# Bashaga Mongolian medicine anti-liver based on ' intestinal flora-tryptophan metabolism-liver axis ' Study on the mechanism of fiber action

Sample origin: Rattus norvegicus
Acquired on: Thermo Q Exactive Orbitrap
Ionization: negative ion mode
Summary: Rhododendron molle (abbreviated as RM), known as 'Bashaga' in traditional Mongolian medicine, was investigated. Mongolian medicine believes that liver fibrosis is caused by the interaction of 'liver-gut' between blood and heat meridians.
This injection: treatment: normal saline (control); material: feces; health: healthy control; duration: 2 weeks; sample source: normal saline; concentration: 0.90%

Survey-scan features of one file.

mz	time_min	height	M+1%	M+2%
289.1657	3.41	2.5e6	14	-
257.1394	3.41	2.1e6	14	-
159.0653	3.41	1.9e6	-	-
217.1077	3.41	1.4e6	-	-
345.0982	3.41	1.1e6	17	-
381.1921	3.41	1.0e6	23	-
371.1282	3.41	1.0e6	-	-
367.2126	3.41	9.8e5	-	-
423.1696	3.41	6.6e5	28	-
237.0801	3.41	6.1e5	-	-
309.1016	3.41	5.5e5	-	-
131.0702	3.44	2.5e7	6	-
327.0875	3.44	1.0e7	17	-
593.3343	3.44	4.7e6	36	7
275.1865	3.44	2.9e6	14	-
383.1283	3.44	1.8e6	-	-
328.0620	3.44	1.8e6	-	-
162.0551	3.44	1.5e6	-	-
299.1500	3.44	1.3e6	-	-
283.1551	3.44	1.1e6	20	-
287.1501	3.44	1.1e6	14	-
301.1082	3.44	8.4e5	-	-
385.1439	3.48	4.5e6	21	-
225.1128	3.48	1.8e6	-	-
395.1712	3.48	1.3e6	-	-
305.1175	3.48	8.5e5	-	-
153.0183	3.48	7.6e5	-	-
363.1814	3.48	5.6e5	-	-
450.2973	3.48	5.6e5	-	-
337.0388	3.51	1.8e7	16	3
315.1239	3.51	7.2e6	18	-
121.0646	3.51	4.3e6	-	-
129.0545	3.51	3.6e6	6	-
392.0989	3.51	2.1e6	19	-
251.0594	3.51	2.0e6	-	-
347.2438	3.51	1.9e6	20	-
359.2076	3.51	1.2e6	19	-
351.0849	3.51	1.2e6	-	-
409.1901	3.51	8.7e5	-	-
405.1587	3.51	8.4e5	19	-
351.1814	3.51	7.9e5	-	-
211.0605	3.51	6.6e5	-	-
248.0927	3.51	5.9e5	-	-
317.1065	3.51	5.8e5	-	-
233.0428	3.51	5.8e5	-	-
264.9807	3.51	5.7e5	-	-
283.1188	3.51	5.6e5	-	-
571.2535	3.51	5.5e5	-	-
351.1116	3.51	5.2e5	-	-
329.1031	3.55	3.5e7	20	3
165.0547	3.55	3.1e7	10	-
285.1133	3.55	2.3e7	17	-
245.1392	3.55	3.0e6	-	-
659.2133	3.55	1.9e6	-	-
429.0281	3.55	1.6e6	-	-
171.0654	3.55	1.5e6	-	-
241.1231	3.55	1.5e6	-	-
619.2771	3.55	1.1e6	36	-
241.1443	3.55	9.5e5	21	-
193.0499	3.55	8.7e5	-	-
319.0678	3.55	8.6e5	-	-
239.1286	3.55	7.3e5	-	-
403.2339	3.55	5.8e5	28	-
127.0753	3.55	5.3e5	-	-
204.0660	3.58	5.9e6	-	-
343.2126	3.58	4.1e6	19	-
273.1708	3.58	3.7e6	-	-
147.0441	3.58	1.7e6	-	-
223.0969	3.58	1.3e6	-	-
389.1641	3.58	1.1e6	22	-
291.0910	3.58	7.0e5	-	-
389.1246	3.58	6.2e5	-	-
231.1234	3.58	5.1e5	-	-
187.0968	3.62	1.9e7	11	-
345.2283	3.62	3.6e6	22	-
423.2754	3.62	1.9e6	25	-
271.1916	3.62	1.6e6	-	-
125.0960	3.62	1.5e6	-	-
319.1219	3.62	8.8e5	-	-
491.2862	3.62	8.3e5	-	-
527.3228	3.62	7.1e5	35	-
385.0932	3.62	6.9e5	-	-
431.0443	3.62	6.3e5	-	-
210.0766	3.62	6.2e5	-	-
411.2392	3.62	5.4e5	23	-
315.1815	3.62	5.1e5	-	-
297.0768	3.66	2.7e6	-	-
317.1970	3.66	1.8e6	18	-
195.1020	3.66	1.4e6	-	-
439.1873	3.66	1.0e6	-	-
287.1289	3.66	1.0e6	-	-
492.2962	3.66	8.8e5	51	-
360.0727	3.66	8.5e5	-	-
378.1196	3.66	7.8e5	-	-
389.2547	3.66	7.7e5	20	-
319.1663	3.66	6.4e5	-	-
243.1600	3.66	6.4e5	-	-
387.1486	3.66	6.2e5	17	-
299.0924	3.66	5.2e5	-	-
303.2178	3.69	1.5e6	21	-
349.2021	3.69	1.2e6	20	-
502.1833	3.69	9.5e5	-	-
265.1445	3.69	7.5e5	-	-
339.1811	3.69	5.4e5	-	-
513.3435	3.73	6.1e5	36	-
583.1825	3.73	5.5e5	30	-
481.3173	3.73	5.2e5	31	-
313.1083	3.76	9.1e6	18	-
376.1039	3.76	8.8e6	20	-
237.1129	3.76	1.9e6	-	-
385.1328	3.76	1.6e6	-	-
301.1446	3.76	1.3e6	-	-
199.0969	3.76	1.2e6	-	-
393.1954	3.76	9.3e5	-	-
227.0922	3.76	7.1e5	-	-
349.0850	3.76	6.8e5	-	-
155.1068	3.76	5.9e5	-	-
421.2596	3.80	1.6e6	26	-
393.2761	3.80	1.1e6	-	-
467.2649	3.80	9.2e5	33	14
375.2652	3.80	8.4e5	-	-
439.2820	3.80	7.3e5	-	-
456.2718	3.80	6.4e5	-	-
301.2021	3.80	6.2e5	-	-
329.1032	3.84	8.6e6	20	-
363.1452	3.84	2.3e6	17	-
489.3224	3.84	1.2e6	35	-
673.2908	3.84	7.9e5	32	-
387.2390	3.84	7.5e5	22	-
201.1126	3.87	1.4e7	11	-
359.2706	3.87	1.7e6	25	-
257.0819	3.87	1.1e6	-	-
365.1969	3.87	8.8e5	22	-
440.2763	3.87	6.7e5	-	-
377.2810	3.87	6.3e5	-	-
132.8667	3.87	5.8e5	-	-
427.3176	3.87	5.3e5	-	-
567.2630	3.91	8.6e5	35	-
281.1395	3.91	7.6e5	-	-
269.1759	3.91	6.6e5	-	-
487.3066	3.91	5.7e5	-	-
271.1552	3.94	1.0e6	16	-
363.2180	3.94	6.7e5	24	-
373.2597	3.94	5.3e5	26	-
365.2333	3.94	5.2e5	29	-
423.2753	3.98	1.2e7	25	3
469.2807	3.98	4.9e6	27	-
403.2701	3.98	2.0e6	24	-
498.2896	3.98	8.5e5	44	-
486.2711	3.98	6.4e5	27	-
496.2737	3.98	5.4e5	39	-
459.2521	3.98	5.3e5	-	-
285.1133	4.02	7.3e6	17	-
345.2283	4.02	7.2e6	18	-
511.3277	4.02	1.7e6	31	-
251.1288	4.02	1.5e6	16	-
137.0233	4.02	9.8e5	-	-
514.2844	4.02	7.0e5	-	-
409.1903	4.05	2.7e6	17	5
305.1872	4.05	1.8e6	-	-
327.2178	4.09	1.3e6	27	-
273.0769	4.09	1.1e6	13	-
567.2994	4.09	5.2e5	43	-
407.2803	4.12	6.8e6	25	4
331.2491	4.12	2.7e6	17	-
244.0436	4.12	1.0e6	-	-
517.0988	4.12	5.6e5	-	-
425.3026	4.12	5.3e5	-	-
407.1746	4.16	2.0e6	22	-
215.1284	4.16	1.2e6	-	-
271.1342	4.16	9.6e5	-	-
553.2843	4.20	8.2e5	32	-
329.2334	4.23	6.1e6	19	-
301.2019	4.27	3.4e6	16	-
227.1285	4.27	1.9e6	12	-
146.9649	4.27	1.2e6	-	-
357.0616	4.27	7.8e5	-	-
293.1067	4.27	5.5e5	-	-
453.2859	4.30	9.0e6	25	5
393.1954	4.30	5.0e6	20	3
333.0900	4.30	4.0e6	22	34
401.0877	4.30	2.5e6	22	-
265.1445	4.30	1.5e6	17	-
405.2647	4.30	1.2e6	27	-
323.1863	4.30	1.0e6	27	-
451.2702	4.30	7.7e5	33	-
461.9486	4.30	6.7e5	-	-
373.1690	4.30	6.3e5	18	-
371.2439	4.30	5.2e5	17	-
297.1131	4.34	6.0e7	20	2
360.1089	4.34	2.1e7	19	3
487.3066	4.34	4.6e6	32	-
457.9550	4.34	2.0e6	20	88
421.9782	4.34	1.2e6	25	56
465.3221	4.34	9.4e5	30	-
397.0378	4.34	6.7e5	-	-
491.1198	4.34	5.7e5	-	-
391.1797	4.37	9.1e5	22	-
501.3224	4.37	6.3e5	35	-
291.1238	4.41	2.6e6	13	-
941.5108	4.41	2.0e6	49	17
473.3274	4.41	1.3e6	32	-
287.2228	4.44	6.6e5	-	-
346.0595	4.44	5.9e5	-	-
229.1441	4.48	4.3e7	12	1
331.2491	4.48	6.9e6	20	2
225.1492	4.48	1.6e6	17	-
251.1263	4.48	1.5e6	-	-
329.0694	4.48	6.8e5	-	-
211.1334	4.48	5.5e5	-	-
257.0818	4.52	2.7e6	17	-
375.1847	4.55	2.2e6	21	4
489.3224	4.55	1.3e6	32	-
409.1724	4.55	7.5e5	15	-
453.2860	4.59	3.3e6	26	-
911.5005	4.59	1.3e6	51	19
471.3116	4.63	3.0e6	33	-
327.2177	4.63	1.4e6	19	-
407.2803	4.66	2.1e6	26	-
795.4532	4.66	1.8e6	43	12
122.8929	4.70	1.8e6	-	-
245.8945	4.73	6.9e5	-	-
243.8990	4.77	1.8e6	-	-
267.1602	4.81	1.5e6	14	-
421.2597	4.81	1.4e6	25	-
765.4425	4.81	9.4e5	45	-
551.2687	4.81	5.4e5	29	-
377.2004	4.84	9.5e5	19	-
313.2385	4.84	5.2e5	19	-
122.8929	4.88	2.0e6	-	-
484.3029	4.88	9.0e5	21	-
213.9161	4.88	7.1e5	-	-
241.8987	4.92	7.6e6	2	-
195.9053	4.92	3.8e6	-	-
473.3273	4.92	3.0e6	32	6
221.0814	4.92	2.1e6	12	-
329.2333	4.92	1.4e6	24	2
124.8900	4.92	7.0e5	-	-
487.3068	4.92	5.6e5	26	-
593.3345	4.95	1.2e6	34	7
186.8968	4.99	8.7e5	-	-
487.3430	4.99	8.6e5	35	-
207.1021	4.99	6.0e5	-	-
293.1760	5.10	2.2e6	18	-
193.0863	5.10	1.6e6	11	-
407.2803	5.10	1.3e6	-	-
377.2003	5.13	7.5e5	-	-
122.8929	5.17	2.3e6	-	-
146.9376	5.21	1.3e6	-	-
539.3049	5.24	8.0e5	33	-
174.9552	5.24	5.9e5	-	-
596.3234	5.24	5.8e5	32	-
437.2907	5.28	3.9e7	28	4
391.2853	5.28	2.4e7	25	4
783.5774	5.28	7.7e6	53	14
359.1898	5.28	6.1e6	16	4
537.2156	5.28	4.2e6	28	10
146.9649	5.28	3.6e6	-	-
187.8602	5.28	3.5e6	2	65
141.8670	5.28	3.2e6	2	64
160.8410	5.28	1.9e6	-	-
162.8381	5.28	1.8e6	-	-
459.2730	5.28	1.7e6	29	-
883.5019	5.28	1.5e6	57	25
473.3274	5.28	1.1e6	27	-
554.2046	5.28	7.8e5	29	16
164.8352	5.28	6.5e5	-	-
926.4839	5.28	6.2e5	60	-
580.1974	5.28	5.4e5	32	-
527.1868	5.28	5.4e5	36	33
257.1757	5.31	3.9e6	15	-
315.2541	5.31	9.5e5	22	-
471.3115	5.39	2.2e6	27	-
537.2890	5.39	2.1e6	31	-
595.3500	5.42	2.5e7	37	7
197.8072	5.42	3.0e6	-	-
122.8929	5.42	2.5e6	-	-
658.3454	5.42	2.1e6	39	-
617.3316	5.42	1.2e6	38	-
124.8900	5.42	8.2e5	-	-
631.3266	5.42	5.7e5	-	-
593.1302	5.42	5.6e5	36	-
921.4842	5.42	5.2e5	60	22
633.4005	5.46	1.6e6	38	-
309.1708	5.53	6.9e5	22	-
435.2751	5.57	1.5e7	28	-
389.2698	5.57	6.6e6	26	-
293.1759	5.57	3.9e6	17	-
236.1051	5.57	8.3e5	-	-
499.3067	5.57	7.9e5	31	-
473.3274	5.60	1.2e6	30	-
535.2000	5.60	7.7e5	32	-
457.2576	5.60	6.0e5	25	-
311.2228	5.64	8.5e5	18	-
313.2385	5.68	2.3e6	18	-
315.2542	5.71	1.3e6	19	-
580.3280	5.71	8.3e5	37	8
122.8929	5.75	2.3e6	-	-
437.2909	5.75	7.8e5	28	-
116.9273	5.79	8.4e5	-	-
309.1708	5.82	3.5e6	19	-
449.3273	5.82	5.3e5	30	-
473.3272	5.86	1.1e7	31	5
391.2855	5.86	9.7e6	27	4
536.3229	5.86	8.3e5	32	-
424.2470	5.89	1.0e7	20	4
645.4944	5.93	1.2e6	39	-
420.2506	6.00	1.4e6	21	-
374.2449	6.00	1.2e6	22	-
453.2318	6.04	1.1e6	25	-
580.3280	6.04	1.1e6	37	8
438.2626	6.11	7.5e6	21	3
321.2071	6.11	2.0e6	20	-
596.3228	6.11	7.8e5	37	10
311.2229	6.15	2.8e6	21	2
239.1286	6.15	2.3e6	17	-
313.2385	6.15	2.2e6	20	2
195.1384	6.15	2.0e6	12	-
146.9376	6.25	1.9e6	-	-
293.1759	6.25	1.0e6	20	-
213.9160	6.25	9.1e5	-	-
239.9033	6.25	6.9e5	-	-
149.9121	6.25	6.1e5	-	-
122.8929	6.33	2.4e6	3	35
457.3324	6.36	1.2e7	32	6
116.9274	6.36	1.5e6	-	-
535.2734	6.36	1.4e6	34	-
389.2698	6.36	1.2e6	28	-
455.2474	6.36	9.0e5	29	6
525.3198	6.36	5.4e5	33	-
241.8987	6.40	1.0e7	-	-
214.8795	6.40	5.6e6	-	-
195.9053	6.40	5.0e6	2	-
471.3115	6.40	2.8e6	29	-
168.8861	6.40	2.4e6	-	-
450.2626	6.40	2.1e6	24	3
216.8764	6.40	1.9e6	-	-
170.8832	6.40	8.6e5	-	-
103.9189	6.40	5.2e5	-	-
195.8102	6.43	2.3e6	-	-
199.8043	6.43	1.4e6	1	-
505.3536	6.43	1.1e6	33	-
759.4317	6.43	5.4e5	37	-
511.3039	6.51	9.9e5	31	7
438.2625	6.54	3.3e7	22	4
476.2782	6.54	2.8e6	28	-
538.1874	6.54	1.2e6	25	9
506.2498	6.54	9.9e5	21	6
877.5322	6.54	5.9e5	44	-
523.2402	6.54	5.7e5	19	-
279.2329	6.61	1.1e6	22	-
243.8989	6.65	2.7e6	-	-
335.2228	6.65	6.0e5	-	-
315.2541	6.65	5.7e5	24	-
453.3011	6.65	5.5e5	-	-
479.3014	6.69	1.4e6	-	-
476.2782	6.76	3.8e6	24	4
122.8929	6.76	2.2e6	-	-
849.6240	6.76	9.7e5	-	-
224.9083	6.76	9.5e5	-	-
434.2675	6.76	5.4e5	-	-
391.2854	6.79	1.1e8	26	4
307.1914	6.79	1.5e7	19	2
783.5772	6.79	1.2e7	54	-
437.2907	6.79	9.7e6	27	-
491.2100	6.79	4.0e6	27	6
459.2729	6.79	3.7e6	22	-
116.9274	6.79	2.3e6	-	-
427.2617	6.79	2.3e6	29	21
580.3277	6.79	2.2e6	-	-
289.1808	6.79	1.6e6	19	-
432.0561	6.79	1.5e6	-	-
160.8410	6.79	1.2e6	-	-
534.1921	6.79	1.1e6	28	-
434.0528	6.79	9.1e5	-	-
476.2625	6.79	9.1e5	30	-
516.1500	6.79	8.4e5	39	56
132.8667	6.79	7.0e5	-	-
552.1269	6.79	6.0e5	-	-
554.1234	6.79	5.5e5	-	-
508.2000	6.79	5.2e5	-	-
460.0829	6.79	5.1e5	-	-
471.3114	6.83	8.9e5	27	-
389.2698	6.87	9.2e6	26	-
564.3306	6.87	4.3e6	30	6
315.2541	6.90	1.4e6	15	-
535.2734	6.97	1.1e6	30	-
309.2071	6.97	8.2e5	23	-
455.3168	7.05	9.0e6	31	-
473.3274	7.05	1.4e6	32	-
482.2522	7.12	6.5e5	26	-
460.2835	7.16	1.3e6	25	-
122.8929	7.19	2.3e6	-	-
433.3321	7.19	5.3e5	27	-
461.3274	7.19	5.2e5	32	-
115.9194	7.23	8.0e5	-	-
452.2783	7.27	7.5e7	23	4
552.2031	7.27	3.0e6	33	-
905.5630	7.27	2.8e6	-	-
520.2656	7.27	2.3e6	24	-
